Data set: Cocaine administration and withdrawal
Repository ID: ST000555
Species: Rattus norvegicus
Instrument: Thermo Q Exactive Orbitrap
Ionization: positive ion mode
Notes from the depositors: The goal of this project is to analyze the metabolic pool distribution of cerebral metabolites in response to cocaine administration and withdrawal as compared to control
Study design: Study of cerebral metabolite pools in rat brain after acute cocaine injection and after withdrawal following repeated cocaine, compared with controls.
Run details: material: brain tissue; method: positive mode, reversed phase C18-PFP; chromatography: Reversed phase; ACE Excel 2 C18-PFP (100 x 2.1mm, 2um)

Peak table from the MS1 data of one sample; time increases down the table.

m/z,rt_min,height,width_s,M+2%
727.5,6.11,4.6e4,2,-
403.0,6.11,4.4e4,4,-
654.4,6.11,4.1e4,2,-
688.3,6.11,4.1e4,3,-
419.1,6.11,4.0e4,8,-
689.4,6.11,3.9e4,3,-
636.2,6.11,1.4e5,3,-
610.3,6.11,1.1e5,16,-
204.2,6.11,6.5e4,6,-
641.7,6.11,4.2e4,4,-
96.3,6.12,5.0e4,6,-
96.9,6.13,1.2e5,3,-
338.4,6.15,1.0e5,4,-
314.5,6.15,4.7e4,6,-
141.2,6.17,1.5e5,16,-
612.3,6.17,9.3e4,5,-
658.2,6.17,6.1e4,9,-
606.4,6.17,4.9e4,15,-
423.1,6.17,4.3e4,3,-
641.3,6.18,4.3e4,6,-
484.1,6.19,7.2e4,3,-
602.4,6.19,4.3e4,16,-
268.7,6.20,1.2e5,17,-
251.1,6.20,8.0e4,10,-
865.5,6.20,4.8e4,5,-
254.9,6.20,4.8e4,16,-
186.9,6.21,1.6e5,16,-
300.3,6.21,5.2e4,7,-
642.2,6.21,1.2e5,5,-
155.1,6.22,1.1e5,12,-
637.4,6.22,9.8e4,3,-
314.2,6.23,5.2e4,9,-
101.2,6.24,1.2e5,4,-
153.1,6.25,1.5e5,6,-
198.9,6.25,1.4e5,22,-
206.3,6.25,9.2e4,2,-
198.0,6.26,8.5e4,11,-
174.1,6.26,5.1e4,5,-
127.1,6.27,1.2e5,14,-
116.2,6.27,1.1e5,7,-
200.9,6.27,7.1e4,8,-
208.8,6.27,6.8e4,4,-
172.2,6.27,6.3e4,6,-
184.1,6.27,4.4e4,20,-
216.2,6.27,5.2e4,8,-
220.1,6.27,4.6e4,8,-
850.0,6.27,4.0e4,2,-
936.6,6.28,5.0e4,2,-
221.2,6.28,4.5e4,7,-
194.0,6.29,7.9e4,12,-
295.0,6.29,4.9e4,5,-
212.1,6.29,4.8e4,11,-
165.0,6.30,1.1e5,24,-
164.1,6.32,9.7e4,24,-
212.8,6.33,5.7e4,14,-
188.1,6.33,4.3e4,4,-
200.1,6.33,3.9e4,13,-
96.2,6.33,8.2e4,2,-
209.8,6.40,8.9e4,33,-
96.2,6.42,5.8e4,3,-
